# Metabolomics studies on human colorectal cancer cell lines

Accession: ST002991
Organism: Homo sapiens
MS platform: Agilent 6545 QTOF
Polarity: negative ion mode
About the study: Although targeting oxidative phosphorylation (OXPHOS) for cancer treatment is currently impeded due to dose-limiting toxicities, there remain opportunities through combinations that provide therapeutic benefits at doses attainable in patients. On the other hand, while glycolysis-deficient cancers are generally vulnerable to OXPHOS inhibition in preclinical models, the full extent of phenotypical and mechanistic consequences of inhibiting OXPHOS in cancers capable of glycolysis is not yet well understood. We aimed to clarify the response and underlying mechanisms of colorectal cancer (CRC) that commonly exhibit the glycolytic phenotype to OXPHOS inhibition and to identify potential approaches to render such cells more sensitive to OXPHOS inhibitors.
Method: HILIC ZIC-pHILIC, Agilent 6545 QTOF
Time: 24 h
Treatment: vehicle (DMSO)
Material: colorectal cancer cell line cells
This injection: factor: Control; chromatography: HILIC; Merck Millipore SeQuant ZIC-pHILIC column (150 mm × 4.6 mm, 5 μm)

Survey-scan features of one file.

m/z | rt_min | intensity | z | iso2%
155.963 | 18.49 | 2.7e3 | - | -
134.061 | 18.49 | 2.5e3 | - | -
156.946 | 18.50 | 4.3e3 | - | -
394.999 | 18.53 | 2.5e3 | - | -
333.080 | 18.56 | 2.9e3 | - | -
333.059 | 18.57 | 4.8e3 | - | -
100.986 | 18.59 | 3.4e3 | - | -
156.959 | 18.60 | 3.0e3 | - | -
111.001 | 18.60 | 2.4e3 | - | -
417.096 | 18.61 | 3.6e3 | - | -
337.926 | 18.62 | 3.9e3 | - | -
560.900 | 18.66 | 4.3e3 | - | -
116.007 | 18.67 | 5.4e3 | - | -
135.019 | 18.67 | 5.2e3 | - | -
1054.014 | 18.68 | 2.8e3 | - | -
154.995 | 18.72 | 4.8e3 | - | -
345.000 | 18.74 | 2.3e3 | - | -
155.012 | 18.74 | 2.2e3 | - | -
236.988 | 18.75 | 3.6e3 | 1 | -
163.040 | 18.75 | 2.2e3 | - | -
235.991 | 18.75 | 2.1e3 | - | -
78.977 | 18.76 | 3.7e3 | - | -
163.024 | 18.77 | 3.8e3 | - | -
87.009 | 18.78 | 3.1e3 | - | -
135.032 | 18.78 | 3.0e3 | - | -
281.003 | 18.79 | 3.0e3 | - | -
331.000 | 18.79 | 2.6e3 | - | -
352.097 | 18.86 | 3.0e3 | - | -
630.991 | 18.86 | 2.1e3 | - | -
241.011 | 18.87 | 2.3e3 | - | -
560.900 | 18.88 | 4.5e3 | - | -
402.994 | 18.88 | 3.9e3 | - | -
587.029 | 18.88 | 3.0e3 | - | -
403.017 | 18.89 | 2.2e3 | - | -
566.049 | 18.90 | 2.7e3 | 1 | -
103.004 | 18.90 | 2.6e3 | - | -
234.924 | 18.92 | 4.4e3 | - | -
494.994 | 18.92 | 2.7e3 | - | -
609.010 | 18.92 | 2.4e3 | - | -
337.926 | 18.94 | 3.1e3 | - | -
294.922 | 18.95 | 4.8e3 | - | -
310.922 | 18.97 | 2.4e3 | - | -
120.053 | 19.01 | 4.2e3 | - | -
78.978 | 19.01 | 2.9e3 | - | -
250.979 | 19.01 | 2.2e3 | - | -
418.078 | 19.02 | 2.3e3 | - | -
199.954 | 19.03 | 2.5e3 | - | -
193.035 | 19.04 | 3.2e3 | - | -
234.940 | 19.05 | 3.1e3 | - | -
189.046 | 19.06 | 3.0e3 | - | -
444.996 | 19.06 | 2.5e3 | - | -
234.922 | 19.08 | 5.4e3 | - | -
120.052 | 19.08 | 4.6e3 | - | -
456.834 | 19.11 | 2.1e3 | - | -
194.939 | 19.13 | 3.2e3 | - | -
189.051 | 19.14 | 3.1e3 | - | -
259.921 | 19.14 | 2.4e3 | - | -
242.979 | 19.16 | 2.3e3 | - | -
394.998 | 19.18 | 3.0e3 | - | -
337.927 | 19.20 | 3.3e3 | - | -
313.951 | 19.20 | 2.3e3 | - | -
137.987 | 19.20 | 2.3e3 | - | -
294.923 | 19.21 | 4.1e3 | - | -
350.870 | 19.21 | 3.2e3 | - | -
435.083 | 19.22 | 3.6e3 | - | -
214.914 | 19.22 | 2.9e3 | - | -
416.841 | 19.22 | 2.7e3 | - | -
238.997 | 19.22 | 2.7e3 | - | -
440.131 | 19.22 | 2.6e3 | - | -
196.903 | 19.23 | 2.1e3 | - | -
233.924 | 19.24 | 9.2e3 | - | -
345.000 | 19.24 | 2.4e3 | - | -
302.928 | 19.25 | 2.4e3 | - | -
238.979 | 19.27 | 4.8e3 | - | -
603.987 | 19.28 | 2.5e3 | - | -
234.924 | 19.29 | 6.2e3 | - | -
311.168 | 19.29 | 2.4e3 | - | -
310.901 | 19.30 | 7.1e3 | - | -
259.022 | 19.30 | 6.0e3 | - | -
293.891 | 19.30 | 3.0e3 | - | -
336.919 | 19.30 | 2.2e3 | - | -
198.971 | 19.31 | 6.3e3 | - | -
234.004 | 19.31 | 5.7e3 | - | -
257.931 | 19.31 | 2.7e3 | - | -
155.962 | 19.32 | 5.4e3 | - | -
281.001 | 19.33 | 3.0e3 | - | -
231.005 | 19.33 | 2.5e3 | - | -
444.995 | 19.33 | 2.2e3 | - | -
391.907 | 19.34 | 3.2e3 | - | -
693.971 | 19.34 | 2.1e3 | - | -
352.097 | 19.36 | 4.4e3 | - | -
190.031 | 19.36 | 3.3e3 | - | -
257.925 | 19.36 | 3.1e3 | - | -
258.940 | 19.37 | 6.1e3 | - | -
560.901 | 19.37 | 4.3e3 | - | -
313.952 | 19.38 | 2.4e3 | - | -
370.868 | 19.40 | 2.5e3 | - | -
156.946 | 19.41 | 7.9e3 | - | -
562.900 | 19.42 | 2.2e3 | - | -
371.537 | 19.43 | 2.4e3 | - | -
96.979 | 19.45 | 9.3e3 | - | -
313.931 | 19.45 | 5.8e3 | - | -
175.036 | 19.45 | 2.1e3 | - | -
233.942 | 19.46 | 4.4e3 | - | -
120.052 | 19.46 | 3.9e3 | - | -
416.088 | 19.46 | 3.4e3 | - | -
337.927 | 19.46 | 2.7e3 | - | -
306.096 | 19.47 | 2.4e3 | - | -
744.083 | 19.47 | 2.1e3 | - | -
234.023 | 19.48 | 3.6e3 | - | -
293.175 | 19.49 | 2.5e3 | - | -
234.940 | 19.50 | 3.4e3 | - | -
417.095 | 19.51 | 6.9e3 | - | -
418.076 | 19.51 | 3.3e3 | - | -
132.030 | 19.52 | 3.2e3 | - | -
603.987 | 19.52 | 2.6e3 | - | -
237.142 | 19.54 | 4.2e3 | - | -
257.926 | 19.54 | 2.8e3 | - | -
353.078 | 19.54 | 2.7e3 | - | -
239.158 | 19.54 | 2.7e3 | - | -
259.922 | 19.54 | 2.5e3 | - | -
146.025 | 19.55 | 4.2e3 | - | -
242.980 | 19.55 | 2.4e3 | - | -
313.951 | 19.55 | 2.1e3 | - | -
173.973 | 19.56 | 8.4e3 | - | -
205.069 | 19.56 | 2.2e3 | - | -
137.936 | 19.57 | 2.9e3 | - | -
197.975 | 19.57 | 2.2e3 | - | -
190.014 | 19.58 | 6.3e3 | - | -
194.906 | 19.58 | 2.7e3 | - | -
233.020 | 19.60 | 2.8e3 | - | -
125.024 | 19.61 | 4.3e3 | - | -
78.977 | 19.61 | 3.3e3 | - | -
131.007 | 19.61 | 2.2e3 | - | -
242.052 | 19.61 | 2.2e3 | - | -
221.012 | 19.63 | 5.5e3 | - | -
117.019 | 19.63 | 3.2e3 | - | -
239.040 | 19.63 | 2.3e3 | - | -
494.992 | 19.63 | 2.3e3 | - | -
161.060 | 19.64 | 8.4e3 | - | -
61.999 | 19.64 | 6.5e3 | - | -
87.021 | 19.64 | 6.1e3 | - | -
205.052 | 19.64 | 4.6e3 | - | -
244.905 | 19.64 | 4.4e3 | - | -
611.144 | 19.64 | 4.0e3 | 1 | 21
201.038 | 19.64 | 3.3e3 | - | -
359.141 | 19.64 | 3.2e3 | - | -
247.449 | 19.64 | 2.4e3 | - | -
85.029 | 19.64 | 2.4e3 | - | -
611.171 | 19.64 | 2.4e3 | - | -
360.122 | 19.64 | 2.1e3 | - | -
120.053 | 19.65 | 4.5e3 | - | -
310.876 | 19.65 | 4.0e3 | - | -
141.019 | 19.65 | 2.7e3 | - | -
444.997 | 19.65 | 2.6e3 | - | -
99.021 | 19.65 | 2.3e3 | - | -
313.953 | 19.65 | 2.3e3 | - | -
244.924 | 19.65 | 2.2e3 | - | -
101.024 | 19.65 | 2.1e3 | - | -
239.022 | 19.66 | 4.5e3 | - | -
306.096 | 19.66 | 2.1e3 | - | -
359.119 | 19.67 | 6.6e3 | - | -
366.844 | 19.67 | 3.1e3 | - | -
205.070 | 19.67 | 2.3e3 | - | -
214.914 | 19.67 | 2.2e3 | - | -
189.031 | 19.68 | 2.6e3 | - | -
125.038 | 19.68 | 2.4e3 | - | -
239.043 | 19.68 | 2.3e3 | - | -
430.973 | 19.68 | 2.3e3 | - | -
99.009 | 19.69 | 4.6e3 | - | -
188.998 | 19.70 | 3.0e3 | - | -
283.030 | 19.70 | 2.6e3 | - | -
146.040 | 19.70 | 2.3e3 | - | -
494.994 | 19.70 | 2.2e3 | - | -
139.015 | 19.72 | 2.3e3 | - | -
204.930 | 19.73 | 3.3e3 | - | -
221.030 | 19.73 | 2.6e3 | - | -
326.872 | 19.73 | 2.1e3 | - | -
204.913 | 19.74 | 6.7e3 | - | -
111.001 | 19.76 | 2.7e3 | - | -
260.914 | 19.76 | 2.5e3 | - | -
174.971 | 19.82 | 4.2e3 | - | -
331.001 | 19.83 | 2.4e3 | - | -
260.879 | 19.89 | 4.6e3 | - | -
326.851 | 19.89 | 4.0e3 | - | -
448.789 | 19.90 | 2.6e3 | - | -
247.454 | 19.90 | 2.3e3 | - | -
154.077 | 19.91 | 5.5e3 | - | -
603.986 | 19.91 | 2.2e3 | - | -
382.817 | 19.94 | 3.1e3 | - | -
100.986 | 19.94 | 2.9e3 | - | -
417.094 | 19.95 | 3.9e3 | - | -
78.978 | 19.95 | 3.2e3 | - | -
154.062 | 19.96 | 9.7e3 | - | -
342.847 | 19.98 | 2.4e3 | - | -
562.900 | 19.98 | 2.2e3 | - | -
281.003 | 19.99 | 3.0e3 | - | -
257.924 | 19.99 | 2.4e3 | - | -
342.825 | 20.00 | 5.0e3 | - | -
482.960 | 20.01 | 4.6e3 | - | -
435.088 | 20.01 | 2.3e3 | - | -
111.001 | 20.03 | 2.2e3 | - | -
144.975 | 20.04 | 3.2e3 | - | -
482.986 | 20.04 | 2.3e3 | - | -
138.956 | 20.05 | 4.6e3 | - | -
480.764 | 20.05 | 2.1e3 | - | -
220.905 | 20.07 | 5.4e3 | - | -
337.926 | 20.07 | 3.0e3 | - | -
231.004 | 20.07 | 2.8e3 | - | -
222.885 | 20.07 | 2.1e3 | - | -
560.900 | 20.09 | 3.9e3 | - | -
444.995 | 20.09 | 2.2e3 | - | -
398.791 | 20.10 | 3.5e3 | - | -
464.762 | 20.10 | 2.9e3 | - | -
233.926 | 20.11 | 2.4e3 | - | -
398.814 | 20.11 | 2.2e3 | - | -
342.847 | 20.14 | 2.3e3 | - | -
480.737 | 20.17 | 4.1e3 | - | -
482.735 | 20.18 | 2.3e3 | - | -
257.925 | 20.19 | 2.3e3 | - | -
138.942 | 20.20 | 9.5e3 | - | -
220.887 | 20.21 | 9.9e3 | - | -
358.798 | 20.27 | 7.0e3 | - | -
257.928 | 20.27 | 2.5e3 | - | -
417.094 | 20.30 | 2.5e3 | - | -
496.737 | 20.30 | 2.5e3 | - | -
242.980 | 20.35 | 2.4e3 | - | -
374.795 | 20.38 | 3.1e3 | - | -
414.766 | 20.39 | 4.7e3 | - | -
414.789 | 20.39 | 2.6e3 | - | -
596.671 | 20.40 | 2.2e3 | - | -
474.728 | 20.43 | 2.2e3 | - | -
276.853 | 20.46 | 6.5e3 | - | -
72.980 | 20.46 | 3.6e3 | - | -
474.733 | 20.46 | 2.6e3 | - | -
417.095 | 20.46 | 2.5e3 | - | -
276.872 | 20.47 | 3.5e3 | - | -
496.711 | 20.48 | 4.8e3 | - | -
72.970 | 20.51 | 7.2e3 | - | -
238.859 | 20.52 | 4.4e3 | - | -
430.739 | 20.53 | 3.9e3 | - | -
238.878 | 20.53 | 2.4e3 | - | -
331.001 | 20.54 | 2.2e3 | - | -
232.942 | 20.56 | 3.6e3 | - | -
358.821 | 20.57 | 3.6e3 | - | -
292.827 | 20.58 | 7.6e3 | - | -
85.030 | 20.61 | 5.4e3 | - | -
156.913 | 20.61 | 2.5e3 | - | -
474.729 | 20.62 | 2.8e3 | - | -
292.847 | 20.63 | 3.8e3 | - | -
512.685 | 20.63 | 3.2e3 | - | -
432.737 | 20.63 | 2.1e3 | - | -
560.900 | 20.65 | 3.6e3 | - | -
173.007 | 20.65 | 3.1e3 | - | -
394.999 | 20.65 | 2.3e3 | - | -
337.927 | 20.65 | 2.3e3 | - | -
129.019 | 20.66 | 5.4e3 | - | -
129.034 | 20.66 | 2.8e3 | - | -
116.973 | 20.67 | 7.5e3 | - | -
374.773 | 20.69 | 8.0e3 | - | -
596.666 | 20.69 | 2.3e3 | - | -
85.041 | 20.70 | 3.1e3 | - | -
134.915 | 20.71 | 2.1e3 | - | -
376.771 | 20.72 | 3.0e3 | - | -
414.789 | 20.72 | 2.3e3 | - | -
336.817 | 20.73 | 3.5e3 | - | -
257.927 | 20.74 | 2.2e3 | - | -
1047.906 | 20.75 | 5.4e3 | - | -
87.009 | 20.75 | 3.4e3 | - | -
603.988 | 20.75 | 2.6e3 | - | -
236.878 | 20.79 | 8.6e3 | - | -
120.053 | 20.79 | 4.1e3 | - | -
156.942 | 20.79 | 2.1e3 | - | -
111.009 | 20.80 | 7.9e3 | - | -
111.021 | 20.80 | 3.7e3 | - | -
342.827 | 20.80 | 2.7e3 | - | -
96.960 | 20.81 | 7.2e3 | - | -
374.795 | 20.81 | 3.6e3 | - | -
496.737 | 20.82 | 2.4e3 | - | -
294.825 | 20.87 | 3.0e3 | - | -
111.021 | 20.87 | 2.8e3 | - | -
496.737 | 20.91 | 2.6e3 | - | -
276.875 | 20.91 | 2.5e3 | - | -
162.949 | 20.92 | 2.9e3 | - | -
337.926 | 20.92 | 2.8e3 | - | -
498.708 | 20.93 | 2.6e3 | - | -
458.755 | 20.94 | 2.4e3 | - | -
358.820 | 20.96 | 3.7e3 | - | -
360.797 | 21.01 | 2.8e3 | - | -
416.764 | 21.01 | 2.1e3 | - | -
414.789 | 21.02 | 2.5e3 | - | -
376.771 | 21.03 | 3.0e3 | - | -
496.737 | 21.09 | 2.5e3 | - | -
276.873 | 21.10 | 3.3e3 | - | -
281.002 | 21.11 | 3.0e3 | - | -
78.978 | 21.16 | 2.5e3 | - | -
120.053 | 21.18 | 4.3e3 | - | -
260.879 | 21.18 | 2.6e3 | - | -
331.000 | 21.18 | 2.3e3 | - | -
258.940 | 21.22 | 3.7e3 | - | -
236.909 | 21.22 | 2.1e3 | - | -
414.789 | 21.26 | 2.1e3 | - | -
257.924 | 21.36 | 2.3e3 | - | -
435.089 | 21.38 | 2.1e3 | - | -
394.998 | 21.40 | 2.6e3 | - | -
337.926 | 21.41 | 2.5e3 | - | -
464.763 | 21.43 | 2.2e3 | - | -
78.971 | 21.44 | 3.2e3 | - | -
255.252 | 21.44 | 2.1e3 | - | -
164.999 | 21.50 | 2.3e3 | - | -
144.975 | 21.53 | 3.2e3 | - | -
306.079 | 21.54 | 2.1e3 | - | -
231.005 | 21.56 | 2.8e3 | - | -
337.926 | 21.58 | 2.5e3 | - | -
342.825 | 21.59 | 4.8e3 | - | -
144.991 | 21.60 | 2.6e3 | - | -
234.925 | 21.61 | 3.0e3 | - | -
331.000 | 21.62 | 2.5e3 | - | -
78.978 | 21.67 | 3.4e3 | - | -
156.960 | 21.67 | 2.9e3 | - | -
260.879 | 21.69 | 4.2e3 | - | -
382.817 | 21.69 | 2.7e3 | - | -
342.846 | 21.69 | 2.3e3 | - | -
156.947 | 21.70 | 4.3e3 | - | -
281.002 | 21.70 | 2.9e3 | - | -
120.053 | 21.71 | 4.9e3 | - | -
352.097 | 21.71 | 3.9e3 | - | -
494.992 | 21.71 | 2.3e3 | - | -
257.928 | 21.74 | 2.6e3 | - | -
580.029 | 21.74 | 2.2e3 | - | -
560.901 | 21.76 | 3.3e3 | - | -
616.981 | 21.77 | 2.1e3 | - | -
579.026 | 21.78 | 9.2e3 | - | -
237.143 | 21.79 | 4.4e3 | - | -
594.962 | 21.79 | 2.2e3 | - | -
579.053 | 21.81 | 4.7e3 | - | -
603.987 | 21.86 | 2.5e3 | - | -
100.946 | 21.87 | 2.1e3 | - | -
352.097 | 21.88 | 4.7e3 | - | -
313.952 | 21.88 | 2.2e3 | - | -
444.996 | 21.89 | 2.3e3 | - | -
138.019 | 21.91 | 2.3e3 | - | -
259.923 | 21.93 | 2.2e3 | - | -
204.913 | 21.94 | 5.8e3 | - | -
544.992 | 21.95 | 2.3e3 | - | -
188.997 | 21.96 | 3.8e3 | - | -
78.978 | 21.96 | 3.3e3 | - | -
345.000 | 21.96 | 2.1e3 | - | -
326.851 | 21.97 | 3.6e3 | - | -
96.990 | 21.99 | 4.1e3 | - | -
418.097 | 22.00 | 2.2e3 | - | -
259.920 | 22.00 | 2.2e3 | - | -
156.959 | 22.03 | 4.0e3 | - | -
234.925 | 22.04 | 4.7e3 | - | -
494.994 | 22.04 | 2.2e3 | - | -
191.037 | 22.05 | 2.3e3 | - | -
435.106 | 22.06 | 2.2e3 | - | -
366.844 | 22.07 | 2.1e3 | - | -
257.926 | 22.08 | 2.7e3 | - | -
115.934 | 22.14 | 3.6e3 | - | -
242.980 | 22.16 | 2.2e3 | - | -
325.183 | 22.17 | 2.1e3 | - | -
139.014 | 22.18 | 2.1e3 | - | -
416.112 | 22.18 | 2.1e3 | - | -
234.940 | 22.20 | 3.0e3 | - | -
394.998 | 22.20 | 2.5e3 | - | -
244.906 | 22.21 | 3.3e3 | - | -
435.104 | 22.21 | 2.6e3 | - | -
111.000 | 22.21 | 2.4e3 | - | -
204.930 | 22.22 | 2.9e3 | - | -
352.097 | 22.24 | 6.7e3 | - | -
329.091 | 22.25 | 2.2e3 | - | -
259.922 | 22.27 | 2.8e3 | - | -
331.001 | 22.27 | 2.4e3 | - | -
444.995 | 22.29 | 2.2e3 | - | -
196.903 | 22.31 | 3.1e3 | - | -
245.917 | 22.32 | 2.1e3 | - | -
353.079 | 22.33 | 4.0e3 | - | -
138.956 | 22.33 | 2.3e3 | - | -
257.926 | 22.35 | 2.2e3 | - | -
144.060 | 22.36 | 2.8e3 | - | -
310.922 | 22.38 | 3.8e3 | - | -
189.031 | 22.39 | 3.0e3 | - | -
294.898 | 22.39 | 2.7e3 | - | -
274.881 | 22.39 | 2.1e3 | - | -
239.158 | 22.40 | 2.8e3 | - | -
281.002 | 22.42 | 3.1e3 | - | -
560.900 | 22.42 | 2.7e3 | - | -
92.026 | 22.44 | 2.5e3 | - | -
394.998 | 22.47 | 2.8e3 | - | -
139.014 | 22.47 | 2.8e3 | - | -
122.983 | 22.49 | 2.6e3 | - | -
189.033 | 22.50 | 2.8e3 | - | -
196.921 | 22.51 | 2.3e3 | - | -
418.098 | 22.52 | 2.8e3 | - | -
138.986 | 22.53 | 6.0e3 | - | -
234.940 | 22.53 | 3.6e3 | - | -
138.999 | 22.53 | 3.3e3 | - | -
294.900 | 22.53 | 3.0e3 | - | -
231.004 | 22.55 | 2.8e3 | - | -
